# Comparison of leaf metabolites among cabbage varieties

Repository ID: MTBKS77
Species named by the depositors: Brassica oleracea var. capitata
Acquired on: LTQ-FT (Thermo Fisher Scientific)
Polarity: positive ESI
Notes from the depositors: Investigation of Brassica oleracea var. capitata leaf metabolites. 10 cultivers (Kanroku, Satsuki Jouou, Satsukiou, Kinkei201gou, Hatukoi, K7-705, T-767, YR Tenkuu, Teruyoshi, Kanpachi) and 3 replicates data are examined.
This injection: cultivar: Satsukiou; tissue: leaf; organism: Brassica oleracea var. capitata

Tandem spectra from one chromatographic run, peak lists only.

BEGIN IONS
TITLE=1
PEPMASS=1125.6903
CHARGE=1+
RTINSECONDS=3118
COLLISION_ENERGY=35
864.539 1
899.573 2
950.671 1
995.014 2
995.741 7
996.690 4
1038.673 3
1039.636 3
1066.635 100
1067.633 67
1096.645 3
1097.699 4
1106.719 20
1107.738 20
END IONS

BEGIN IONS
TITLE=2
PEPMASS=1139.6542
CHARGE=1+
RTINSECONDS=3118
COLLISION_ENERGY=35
914.620 2
1010.580 4
1053.586 3
1081.619 100
1111.675 3
1121.634 38
END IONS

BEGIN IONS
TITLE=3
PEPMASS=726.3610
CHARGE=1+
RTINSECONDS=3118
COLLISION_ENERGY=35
273.338 12
392.697 11
418.985 20
431.150 10
433.097 10
613.478 100
614.594 14
622.413 13
641.563 11
655.321 16
668.886 13
697.694 11
705.855 12
707.484 67
END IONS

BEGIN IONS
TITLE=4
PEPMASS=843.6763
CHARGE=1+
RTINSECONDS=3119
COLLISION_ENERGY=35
389.163 7
441.026 8
471.323 8
565.568 7
574.432 6
630.287 7
662.478 13
663.484 25
673.532 11
680.461 100
681.477 79
755.487 8
760.622 12
825.616 25
END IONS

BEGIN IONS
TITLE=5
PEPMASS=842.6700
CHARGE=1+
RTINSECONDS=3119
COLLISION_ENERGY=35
599.316 4
616.563 2
655.428 2
662.594 12
680.360 100
681.131 1
682.412 1
711.234 1
716.920 2
796.316 2
802.403 2
806.419 3
810.291 3
824.727 8
END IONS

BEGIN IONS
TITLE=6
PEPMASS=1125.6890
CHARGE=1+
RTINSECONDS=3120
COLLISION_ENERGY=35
864.548 3
899.623 2
994.663 2
995.653 8
996.710 4
1038.756 4
1039.706 2
1065.989 15
1066.680 100
1067.663 78
1096.715 4
1097.780 3
1106.661 29
1107.745 20
END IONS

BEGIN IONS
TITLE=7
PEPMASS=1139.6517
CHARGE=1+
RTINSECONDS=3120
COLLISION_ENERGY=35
914.604 1
1010.567 4
1053.605 3
1081.605 100
1082.585 1
1111.588 3
1121.638 39
END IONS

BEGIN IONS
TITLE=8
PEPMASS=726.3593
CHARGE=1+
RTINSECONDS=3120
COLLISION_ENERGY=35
229.282 10
305.252 8
319.122 13
335.184 10
375.366 10
411.011 14
415.253 11
469.232 40
497.295 8
613.193 100
614.713 26
686.280 10
698.254 15
707.518 33
END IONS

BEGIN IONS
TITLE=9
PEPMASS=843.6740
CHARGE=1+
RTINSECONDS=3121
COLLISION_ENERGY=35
599.946 12
600.830 11
663.516 18
679.588 11
680.444 100
681.478 58
797.684 13
806.950 17
820.071 15
824.287 11
825.062 15
825.886 24
826.819 16
827.607 19
END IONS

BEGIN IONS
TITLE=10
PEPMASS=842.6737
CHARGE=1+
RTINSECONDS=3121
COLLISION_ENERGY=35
413.371 1
459.850 2
598.678 2
613.639 2
662.541 7
680.495 100
713.409 1
727.736 1
745.981 1
748.627 1
813.019 2
819.434 1
824.425 5
END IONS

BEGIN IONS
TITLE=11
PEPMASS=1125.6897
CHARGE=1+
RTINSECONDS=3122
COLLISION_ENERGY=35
864.517 2
865.597 1
899.591 2
995.672 6
996.746 7
1038.822 3
1039.646 5
1066.598 100
1067.661 94
1068.532 1
1096.735 4
1097.758 3
1106.688 20
1107.678 27
END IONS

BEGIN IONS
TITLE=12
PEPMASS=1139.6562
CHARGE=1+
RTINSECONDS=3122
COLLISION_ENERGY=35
914.514 2
1010.719 3
1053.613 3
1081.615 100
1082.374 2
1111.634 3
1121.679 38
END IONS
